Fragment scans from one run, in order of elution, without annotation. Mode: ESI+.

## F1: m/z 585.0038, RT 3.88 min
vs (> 50 %) at m/z 124.082,221.135,243.150,265.163.
s (15–50 %) at m/z 102.066,117.093,122.064,133.085,177.109,199.123,239.120,255.190,287.176,329.875,365.127,384.217,389.157,398.247,579.342,579.683,580.023,583.346.

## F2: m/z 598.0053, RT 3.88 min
vs (> 50 %) at m/z 133.085,177.111,221.134,243.151,265.162,596.370.
s (15–50 %) at m/z 102.066,134.088,144.074,199.123,232.126,283.167,287.173,309.189,317.708,359.220,591.039,591.366,592.352,594.012,594.355,594.695.

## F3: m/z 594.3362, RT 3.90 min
vs (> 50 %) at m/z 133.084,177.109,199.123,221.137,243.148,265.162.
s (15–50 %) at m/z 102.067,117.088,147.045,155.096,175.093,190.113,287.173,309.189,337.102,340.212,353.214,365.135,397.239,406.248,441.261,592.682.

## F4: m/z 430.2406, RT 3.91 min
vs (> 50 %) at m/z 105.030,135.078,177.089,236.083,237.106,305.055,313.079,413.152.
s (15–50 %) at m/z 97.101,133.088,155.110,191.104,233.079,235.128,245.093,271.153,311.223,330.137,334.104,377.226,395.261,428.257.

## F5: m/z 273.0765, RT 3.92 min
vs (> 50 %) at m/z 215.045.
s (15–50 %) at m/z 175.013,187.013.
m (4–15 %) at m/z 105.031,115.054,117.069,197.032,203.112,216.048,217.049,233.056,241.101,241.144,248.125.

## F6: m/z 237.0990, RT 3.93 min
vs (> 50 %) at m/z 105.032,215.019,223.077.
s (15–50 %) at m/z 95.084,109.026,120.993,129.024,145.068,152.066,160.987,163.074,175.061,179.000,179.999,180.056,197.009,205.061,219.048,223.190,232.086,233.045,235.207.

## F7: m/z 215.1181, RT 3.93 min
vs (> 50 %) at m/z 101.058,111.042,129.053.
s (15–50 %) at m/z 130.055,197.117.
m (4–15 %) at m/z 105.033,105.069,120.091,124.044,134.108,135.076,147.065,149.940,151.112,169.120,175.136,178.999,179.102,196.105,201.109,213.115,213.198.

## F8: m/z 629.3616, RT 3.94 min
vs (> 50 %) at m/z 133.084,177.109,221.135,265.164,275.036,627.206.
s (15–50 %) at m/z 102.066,103.037,124.078,243.154,257.023,274.043,277.033,309.187,313.154,319.148,329.081,453.223,600.041,623.361,626.196,627.377.

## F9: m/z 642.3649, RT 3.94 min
vs (> 50 %) at m/z 177.111,640.406,640.738.
s (15–50 %) at m/z 102.067,133.085,144.073,221.136,265.162,344.226,365.136,634.726,636.369,637.365,638.372.
m (4–15 %) at m/z 89.059,124.078,155.095,178.116,182.049,297.164,638.713,639.063.

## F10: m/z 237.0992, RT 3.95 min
vs (> 50 %) at m/z 105.032,163.074.
s (15–50 %) at m/z 197.012.
m (4–15 %) at m/z 119.017,123.041,150.986,160.987,175.143,177.114,191.054,192.136,193.136,197.055,209.065,215.022,218.031,219.144,223.077,224.080,233.051,235.008,235.077.

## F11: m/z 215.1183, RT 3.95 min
vs (> 50 %) at m/z 101.058,111.042,129.053.
s (15–50 %) at m/z 105.032,147.061,171.113,197.114.
m (4–15 %) at m/z 102.062,106.038,113.051,115.050,119.090,123.039,128.062,141.072,142.077,143.083,152.058,161.053,175.018,187.018,197.080.

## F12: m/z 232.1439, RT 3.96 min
vs (> 50 %) at m/z 129.053,215.126.
s (15–50 %) at m/z 105.033,111.042,147.063,178.998,223.077.
m (4–15 %) at m/z 93.070,95.045,121.060,131.063,145.101,149.075,154.053,177.086,179.104,197.116,203.024,205.066,213.121,215.019,216.130.

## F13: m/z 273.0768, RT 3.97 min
vs (> 50 %) at m/z 215.044.
s (15–50 %) at m/z 175.014,187.013.
m (4–15 %) at m/z 101.058,107.047,115.051,117.068,141.090,185.115,216.045,233.058.

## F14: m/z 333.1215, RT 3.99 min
vs (> 50 %) at m/z 149.058,236.086,245.091.
s (15–50 %) at m/z 105.031.
m (4–15 %) at m/z 150.062,160.991,173.047,178.999,191.058,197.011,216.025,295.082,315.122.

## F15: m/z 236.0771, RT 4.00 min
vs (> 50 %) at m/z 163.074.
s (15–50 %) at m/z 105.032,223.078.

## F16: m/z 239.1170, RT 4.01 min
vs (> 50 %) at m/z 163.074.
s (15–50 %) at m/z 105.031.
m (4–15 %) at m/z 164.076,237.106.

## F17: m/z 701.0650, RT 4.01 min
vs (> 50 %) at m/z 133.082,221.134,699.101,699.435.
s (15–50 %) at m/z 124.080,155.100,163.072,177.109,188.104,222.140,263.159,265.162,343.153,353.214,375.240,397.238,428.259,437.230,697.092,697.414,697.759,698.368.

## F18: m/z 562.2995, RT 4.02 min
vs (> 50 %) at m/z 365.135,366.136.
s (15–50 %) at m/z 111.041,111.074,115.072,117.098,123.044,127.072,129.052,146.092,149.058,175.065,177.111,195.123,217.134,239.097,261.111,273.164,305.149,367.147,371.183,464.237.

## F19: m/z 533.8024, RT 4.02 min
vs (> 50 %) at m/z 133.085,177.111,199.124,221.136,243.148.
s (15–50 %) at m/z 124.079,155.097,265.163,287.175.
m (4–15 %) at m/z 102.066,117.089,146.093,168.105,178.113,190.119,212.129,235.813,279.838,309.189,337.104,353.212,531.822.

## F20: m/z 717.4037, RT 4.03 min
vs (> 50 %) at m/z 133.083,177.108,713.782,714.447,715.432,715.764.
s (15–50 %) at m/z 102.065,144.075,146.098,155.096,166.093,179.020,210.113,221.136,626.560,654.027,683.392,690.964,708.387,709.112,714.765,715.082.

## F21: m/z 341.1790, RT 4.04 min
vs (> 50 %) at m/z 163.074.
s (15–50 %) at m/z 105.032.
m (4–15 %) at m/z 246.102,311.057.

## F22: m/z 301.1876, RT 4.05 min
vs (> 50 %) at m/z 105.032,111.044,117.089,129.055,163.072,177.088,215.125,285.281.
s (15–50 %) at m/z 107.049,123.980,124.011,125.016,154.098,188.067,192.030,201.122,215.088,223.080,243.056,245.061,254.086,262.103.

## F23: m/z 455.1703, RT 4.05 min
vs (> 50 %) at m/z 261.108.
s (15–50 %) at m/z 262.111,453.208.
m (4–15 %) at m/z 93.069,105.031,133.084,177.088,217.081,217.119,225.043,258.097,296.099,298.124,305.137,327.182,334.148,336.144,338.172,338.677,385.117,452.250,453.288.

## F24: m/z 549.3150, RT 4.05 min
vs (> 50 %) at m/z 133.085,177.111,221.135.
s (15–50 %) at m/z 102.066,146.093,155.098,175.096,190.116,199.121,234.142,243.150,265.159,283.174,285.842,286.175,300.188,314.863,315.856,331.059,344.215,353.215,545.076.

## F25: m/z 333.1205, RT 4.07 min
vs (> 50 %) at m/z 236.086,245.093.
s (15–50 %) at m/z 149.058.
m (4–15 %) at m/z 105.032,160.989,178.998,197.010,209.065,215.022,295.081,313.098,315.119.

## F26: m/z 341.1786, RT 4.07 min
vs (> 50 %) at m/z 163.073.
s (15–50 %) at m/z 105.032,164.078.
m (4–15 %) at m/z 115.003,165.071,177.089,223.079,233.097,236.083,244.085,245.086,254.083,293.024,311.058.

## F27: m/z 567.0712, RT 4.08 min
vs (> 50 %) at m/z 133.084,155.096,177.110,199.122,221.136,243.148,265.163.
s (15–50 %) at m/z 102.066,124.079,134.088,146.093,168.105,190.117,285.844,287.174,309.189,353.214.
m (4–15 %) at m/z 117.089,279.838,315.192,547.330,565.362.

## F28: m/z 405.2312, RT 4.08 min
vs (> 50 %) at m/z 223.077,311.120,387.233.
s (15–50 %) at m/z 105.031,160.988,178.999,197.009,214.073,215.018,217.140,232.083,245.135.
m (4–15 %) at m/z 125.094,163.072,171.098,189.107,217.081,227.125,277.218,310.110,369.222,403.200.

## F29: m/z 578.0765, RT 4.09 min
vs (> 50 %) at m/z 133.085,177.110,221.136,243.149.
s (15–50 %) at m/z 102.067,124.079,146.092,155.095,199.123,261.109,265.163,287.174,309.187,337.102,338.105,495.253,513.265.
m (4–15 %) at m/z 168.105,219.120,353.210,415.255,575.342.

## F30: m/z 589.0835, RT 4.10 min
vs (> 50 %) at m/z 133.085,177.110,199.124,221.137,243.150,265.162.
s (15–50 %) at m/z 102.066,124.077,155.097,168.104,222.136,287.175,309.189,353.216.
m (4–15 %) at m/z 146.091,190.118,294.847,300.186,323.866,503.307,586.354,586.615.

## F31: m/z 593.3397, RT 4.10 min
vs (> 50 %) at m/z 133.083,177.110,221.137,243.149,265.162.
s (15–50 %) at m/z 117.089,124.079,134.089,146.091,155.097,190.118,199.121,234.142,270.835,271.175,287.172,295.689,300.188,309.188,320.867,590.609,591.356.

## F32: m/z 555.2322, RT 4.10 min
vs (> 50 %) at m/z 473.271,537.241.
s (15–50 %) at m/z 111.043,133.083,201.110,273.168,365.130,389.684,401.221,465.184,474.274,538.248.
m (4–15 %) at m/z 124.077,148.052,168.102,218.146,261.114,265.158,321.927,466.181,467.193,552.241.

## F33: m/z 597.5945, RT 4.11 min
vs (> 50 %) at m/z 102.066,133.085,177.111,199.123,221.135,243.150.
s (15–50 %) at m/z 124.079,134.087,155.096,168.105,190.118,212.133,222.142,265.163,287.175,309.188,353.216,359.212,592.360,594.368,594.863,595.362.

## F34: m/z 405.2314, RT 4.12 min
vs (> 50 %) at m/z 387.236.
s (15–50 %) at m/z 217.142,223.078,227.124,245.136,311.119,369.224,388.238.
m (4–15 %) at m/z 105.032,125.093,160.987,171.099,172.103,189.109,190.113,197.011,214.076,228.132,232.083,246.142,389.241.

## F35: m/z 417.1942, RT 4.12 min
vs (> 50 %) at m/z 199.094.
s (15–50 %) at m/z 111.041,201.111,217.104,223.092.
m (4–15 %) at m/z 101.058,127.039,160.985,183.099,195.101,199.064,200.098,222.100,273.165,293.215,309.129,327.141,345.150,346.152,399.206,400.201,401.212.

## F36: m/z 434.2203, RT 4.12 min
vs (> 50 %) at m/z 199.094,399.200.
s (15–50 %) at m/z 200.100,201.107,217.104,309.129,345.150,400.203,413.150,417.209,418.210.
m (4–15 %) at m/z 101.058,105.033,127.037,145.047,273.164,299.038,327.145,328.145,359.114,397.227,401.217.

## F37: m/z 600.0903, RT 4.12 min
vs (> 50 %) at m/z 133.084,199.123,221.136,243.149,365.131.
s (15–50 %) at m/z 102.065,124.077,155.099,168.104,177.111,265.162,287.175,309.190,315.194,397.238.
m (4–15 %) at m/z 146.094,178.113,256.159,366.136,461.948,579.681,585.370.

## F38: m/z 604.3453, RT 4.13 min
vs (> 50 %) at m/z 365.133.
s (15–50 %) at m/z 133.084,177.110,199.124,221.139,243.147,265.161,287.175,366.136.
m (4–15 %) at m/z 89.058,124.077,146.087,210.113,222.139,252.161,261.103,262.113,329.871,419.752,602.090,602.126,602.358.

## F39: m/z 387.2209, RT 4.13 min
vs (> 50 %) at m/z 385.219.
s (15–50 %) at m/z 105.032,288.100.
m (4–15 %) at m/z 125.094,139.110,163.070,171.099,178.996,185.115,189.112,195.096,199.128,207.136,215.019,232.150,277.215,289.103,294.213,319.046,351.250,369.225,373.095.

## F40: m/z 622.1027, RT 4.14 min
vs (> 50 %) at m/z 133.084,221.136,243.149,265.162.
s (15–50 %) at m/z 102.066,117.089,124.078,155.098,177.110,199.123,287.178,353.211,619.376,619.632,620.135.
m (4–15 %) at m/z 146.089,168.105,279.834,329.868,397.242,591.361,615.378.

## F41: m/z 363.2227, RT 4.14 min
vs (> 50 %) at m/z 201.110,273.169.
s (15–50 %) at m/z 105.031,163.074,164.077,274.171,345.225,346.227.
m (4–15 %) at m/z 106.035,111.044,129.052,163.132,177.091,179.000,202.114,244.102,265.121,275.089,275.171,361.125,361.235,363.224.

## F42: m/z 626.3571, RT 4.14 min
vs (> 50 %) at m/z 133.084,177.111,221.136,265.161.
s (15–50 %) at m/z 102.065,124.079,199.125,243.148,275.040,287.172,309.183,397.243,622.627,623.889,624.136,624.383.
m (4–15 %) at m/z 254.140,285.841,295.692,353.212,573.347,621.883.

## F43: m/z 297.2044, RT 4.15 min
vs (> 50 %) at m/z 195.148,279.205.
s (15–50 %) at m/z 280.207.
m (4–15 %) at m/z 177.088,196.151,257.247.

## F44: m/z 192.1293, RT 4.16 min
vs (> 50 %) at m/z 105.032.
s (15–50 %) at m/z 119.047,123.042.
m (4–15 %) at m/z 177.088.

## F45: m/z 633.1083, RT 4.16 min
vs (> 50 %) at m/z 133.085,337.102.
s (15–50 %) at m/z 102.064,146.094,177.110,199.122,221.136,243.153,265.163,309.191,338.107,353.211,365.136,366.134,630.375.
m (4–15 %) at m/z 124.080,271.167,287.174,288.256,397.246,560.338,630.879.

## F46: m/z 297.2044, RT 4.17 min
vs (> 50 %) at m/z 195.148,279.205.
s (15–50 %) at m/z 280.207.
m (4–15 %) at m/z 105.031,133.098,136.075,161.092,163.072,177.088,196.151,213.159,257.243.

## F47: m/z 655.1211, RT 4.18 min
vs (> 50 %) at m/z 133.084,177.110,199.122,221.135,243.149,265.160,338.105.
s (15–50 %) at m/z 102.065,124.077,146.093,168.109,279.843,287.177,309.187,313.159,337.101,353.215,365.138,463.118,652.392,652.894,653.274.

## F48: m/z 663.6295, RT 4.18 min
vs (> 50 %) at m/z 133.083.
s (15–50 %) at m/z 102.065,124.078,177.110,199.124,221.135,243.151,265.162,287.173,309.187,353.211,365.133,660.392,660.639,660.924.
m (4–15 %) at m/z 144.075,222.138,441.269,503.302,529.326,661.160,661.416.

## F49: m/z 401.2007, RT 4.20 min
vs (> 50 %) at m/z 201.110.
s (15–50 %) at m/z 111.042,129.053,183.100,255.157,273.168.
m (4–15 %) at m/z 101.057,163.073,202.115,229.089,274.175.

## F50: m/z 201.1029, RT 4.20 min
vs (> 50 %) at m/z 101.058,111.043,129.053.
s (15–50 %) at m/z 102.062,112.042,121.099,130.055,147.060,155.098.
m (4–15 %) at m/z 112.061,115.046,137.094,156.135,158.965,163.149,165.093,165.133,183.099,183.143,184.005,198.811.

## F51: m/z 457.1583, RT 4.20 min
vs (> 50 %) at m/z 185.010,203.020.
s (15–50 %) at m/z 102.068,122.073,124.084,127.011,133.084,141.020,146.092,147.030,159.030,198.022,212.985,259.092,264.135,265.169,275.078,293.086,293.178,385.270,425.243,455.216.

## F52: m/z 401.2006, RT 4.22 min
vs (> 50 %) at m/z 111.042,201.111.
s (15–50 %) at m/z 105.029,115.073,155.104,163.075,167.106,183.100,202.115,205.130,217.082,229.088,255.155,273.165,274.171,399.308.
m (4–15 %) at m/z 121.066,125.096,141.018,195.073,209.146,230.098.

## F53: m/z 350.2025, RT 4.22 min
vs (> 50 %) at m/z 115.074.
s (15–50 %) at m/z 201.111,273.168,315.178.
m (4–15 %) at m/z 101.059,111.042,116.077,129.053,202.112,274.171,316.179,333.187.

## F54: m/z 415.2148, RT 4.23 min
vs (> 50 %) at m/z 227.123.
s (15–50 %) at m/z 105.071,125.094,167.104,171.099,187.049,189.110,201.109,217.079,218.081,225.044,228.132,253.149,269.034,287.062,305.058,379.173,379.249,397.219,401.215,413.152,413.216.

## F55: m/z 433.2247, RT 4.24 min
vs (> 50 %) at m/z 227.125,245.136,415.232.
s (15–50 %) at m/z 189.110,246.140,397.218,401.219,416.231.
m (4–15 %) at m/z 105.032,125.095,160.991,171.100,190.115,201.110,228.130,237.107,239.121,247.142,297.065,305.068,398.224,413.160.

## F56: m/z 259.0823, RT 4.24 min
vs (> 50 %) at m/z 111.043,129.052,171.099.
s (15–50 %) at m/z 101.060,201.110,217.079,243.155.
m (4–15 %) at m/z 98.067,109.098,111.066,112.045,113.061,135.118,143.082,143.111,165.088,172.104,183.094,197.058,239.148,240.142,257.247.

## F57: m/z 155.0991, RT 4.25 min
vs (> 50 %) at m/z 109.100.
s (15–50 %) at m/z 95.085,105.032,137.093.
m (4–15 %) at m/z 95.053,96.096,97.067,97.967,99.040,107.082,109.070,110.103,111.967,112.953,113.038,113.057,119.082,129.021,138.101,147.032.

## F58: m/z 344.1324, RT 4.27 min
vs (> 50 %) at m/z 163.074.
s (15–50 %) at m/z 105.032,164.076.
m (4–15 %) at m/z 106.036,106.068,177.088,197.016,293.206,307.221,326.229.

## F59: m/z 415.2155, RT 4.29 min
vs (> 50 %) at m/z 171.099,227.124.
s (15–50 %) at m/z 105.032,189.110,195.097,217.080,218.083,219.086,230.086,305.058,397.216.
m (4–15 %) at m/z 125.091,150.983,175.107,221.081,223.091,228.129,239.090,287.048,318.132,399.239,401.208.

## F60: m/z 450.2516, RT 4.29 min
vs (> 50 %) at m/z 227.125,245.136,415.229.
s (15–50 %) at m/z 397.217,416.234.
m (4–15 %) at m/z 97.101,125.093,133.082,228.127,246.140,398.224,417.240,433.240.

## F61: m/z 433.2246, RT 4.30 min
vs (> 50 %) at m/z 227.126,245.136,415.230.
s (15–50 %) at m/z 397.219,416.232.
m (4–15 %) at m/z 105.029,125.093,171.098,189.110,201.108,215.126,228.127,246.141,305.059,398.221,399.198,413.150,417.239.

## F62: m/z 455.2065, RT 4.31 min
vs (> 50 %) at m/z 121.099,261.108,264.121,300.125,441.196,452.269,453.235,453.303.
s (15–50 %) at m/z 111.074,137.093,163.112,177.099,249.113,256.090,260.098,268.111,282.125,284.171,299.147,356.129,357.155,362.165.

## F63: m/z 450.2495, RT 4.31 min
vs (> 50 %) at m/z 415.227.
s (15–50 %) at m/z 135.099,215.126,221.089,227.125,245.135,343.173,397.222,416.230.
m (4–15 %) at m/z 111.039,123.085,126.103,130.054,155.094,209.092,228.131,281.109,299.127,344.182,398.227,417.247,433.194.

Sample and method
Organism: Homo sapiens
Mass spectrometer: maXis
Run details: material: skin swab
Data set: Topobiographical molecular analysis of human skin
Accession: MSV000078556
